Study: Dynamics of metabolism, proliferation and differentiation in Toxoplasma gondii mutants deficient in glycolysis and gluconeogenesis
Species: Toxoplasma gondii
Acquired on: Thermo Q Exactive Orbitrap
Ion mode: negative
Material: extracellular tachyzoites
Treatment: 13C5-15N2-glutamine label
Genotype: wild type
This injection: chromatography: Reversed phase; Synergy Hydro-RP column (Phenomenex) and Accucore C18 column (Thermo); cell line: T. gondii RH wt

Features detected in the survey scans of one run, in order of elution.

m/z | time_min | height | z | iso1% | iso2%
425.039 | 1.45 | 3.8e5 | - | - | -
302.899 | 1.45 | 3.6e5 | - | - | -
512.879 | 1.45 | 3.5e5 | - | - | -
370.886 | 1.45 | 3.4e5 | - | - | -
545.006 | 1.45 | 3.3e5 | - | - | -
636.985 | 1.45 | 3.3e5 | - | - | -
760.934 | 1.45 | 2.9e5 | - | - | -
493.026 | 1.45 | 2.7e5 | - | - | -
704.974 | 1.45 | 2.7e5 | - | - | -
612.994 | 1.45 | 2.6e5 | - | - | -
838.949 | 1.45 | 2.5e5 | - | - | -
574.850 | 1.45 | 2.5e5 | - | - | -
458.868 | 1.45 | 2.5e5 | - | - | -
570.837 | 1.45 | 2.5e5 | - | - | -
422.897 | 1.45 | 2.5e5 | - | - | -
759.094 | 1.45 | 2.5e5 | - | - | -
438.874 | 1.45 | 2.3e5 | - | - | -
624.859 | 1.45 | 2.2e5 | - | - | -
312.876 | 1.45 | 2.1e5 | - | - | -
680.980 | 1.45 | 2.0e5 | - | - | -
506.862 | 1.45 | 2.0e5 | - | - | -
693.103 | 1.45 | 1.9e5 | - | - | -
232.932 | 1.45 | 1.7e5 | - | - | -
766.942 | 1.45 | 1.5e5 | - | - | -
490.885 | 1.45 | 1.5e5 | - | - | -
604.964 | 1.45 | 1.4e5 | - | - | -
350.018 | 1.45 | 1.4e5 | - | - | -
502.850 | 1.46 | 3.9e5 | - | - | -
568.841 | 1.46 | 3.7e5 | - | - | -
694.944 | 1.46 | 3.5e5 | - | - | -
357.020 | 1.46 | 3.5e5 | - | - | -
380.873 | 1.46 | 3.1e5 | - | - | -
322.893 | 1.46 | 2.9e5 | - | - | -
562.824 | 1.46 | 2.7e5 | - | - | -
390.881 | 1.46 | 2.4e5 | - | - | -
128.958 | 1.46 | 2.3e5 | - | - | -
494.836 | 1.46 | 2.0e5 | - | - | -
481.981 | 1.46 | 1.9e5 | - | - | -
494.993 | 1.46 | 1.8e5 | - | - | -
411.204 | 1.46 | 1.7e5 | - | - | -
335.059 | 1.46 | 1.5e5 | - | - | -
164.947 | 1.46 | 3.8e5 | - | - | -
625.116 | 1.46 | 3.8e5 | - | - | -
626.957 | 1.46 | 3.7e5 | - | - | -
120.954 | 1.46 | 2.8e5 | - | - | -
482.997 | 1.46 | 2.8e5 | - | - | -
514.986 | 1.46 | 2.8e5 | - | - | -
140.011 | 1.46 | 2.7e5 | - | - | -
136.931 | 1.46 | 2.2e5 | - | - | -
254.905 | 1.46 | 2.2e5 | - | - | -
372.841 | 1.46 | 2.1e5 | - | - | -
683.074 | 1.46 | 2.0e5 | - | - | -
428.845 | 1.46 | 1.8e5 | - | - | -
314.882 | 1.46 | 1.6e5 | - | - | -
478.859 | 1.46 | 1.4e5 | - | - | -
614.930 | 1.47 | 3.7e5 | - | - | -
222.915 | 1.47 | 3.7e5 | - | - | -
558.812 | 1.47 | 3.6e5 | - | - | -
344.880 | 1.47 | 3.6e5 | - | - | -
616.927 | 1.47 | 3.5e5 | - | - | -
692.947 | 1.47 | 3.4e5 | - | - | -
360.858 | 1.47 | 3.4e5 | - | - | -
292.871 | 1.47 | 3.4e5 | - | - | -
426.848 | 1.47 | 3.0e5 | - | - | -
341.043 | 1.47 | 3.0e5 | - | - | -
482.967 | 1.47 | 2.7e5 | - | - | -
299.051 | 1.47 | 2.7e5 | - | - | -
550.781 | 1.47 | 2.4e5 | - | - | -
176.900 | 1.47 | 2.3e5 | - | - | -
334.041 | 1.47 | 2.3e5 | - | - | -
468.987 | 1.47 | 2.3e5 | - | - | -
560.809 | 1.47 | 2.3e5 | - | - | -
466.990 | 1.47 | 2.3e5 | - | - | -
172.830 | 1.47 | 2.2e5 | - | - | -
471.953 | 1.47 | 1.4e5 | - | - | -
416.819 | 1.47 | 1.4e5 | - | - | -
684.914 | 1.47 | 3.4e5 | - | - | -
334.852 | 1.47 | 3.3e5 | - | - | -
413.994 | 1.47 | 3.2e5 | - | - | -
446.999 | 1.47 | 3.2e5 | - | - | -
304.853 | 1.47 | 3.1e5 | - | - | -
370.844 | 1.47 | 2.9e5 | - | - | -
234.912 | 1.47 | 2.6e5 | - | - | -
410.871 | 1.47 | 2.0e5 | - | - | -
448.839 | 1.47 | 1.9e5 | - | - | -
742.874 | 1.47 | 1.8e5 | - | - | -
237.295 | 1.47 | 1.4e5 | - | - | -
262.930 | 1.48 | 3.7e5 | - | - | -
350.829 | 1.48 | 3.4e5 | - | - | -
426.831 | 1.48 | 2.3e5 | - | - | -
380.852 | 1.48 | 2.1e5 | - | - | -
264.927 | 1.48 | 2.1e5 | - | - | -
492.979 | 1.48 | 1.8e5 | - | - | -
234.859 | 1.48 | 2.9e5 | - | - | -
360.815 | 1.48 | 2.4e5 | - | - | -
362.812 | 1.48 | 2.3e5 | - | - | -
741.033 | 1.48 | 2.1e5 | - | - | -
340.800 | 1.48 | 2.0e5 | - | - | -
236.857 | 1.48 | 1.9e5 | - | - | -
461.924 | 1.48 | 1.9e5 | - | - | -
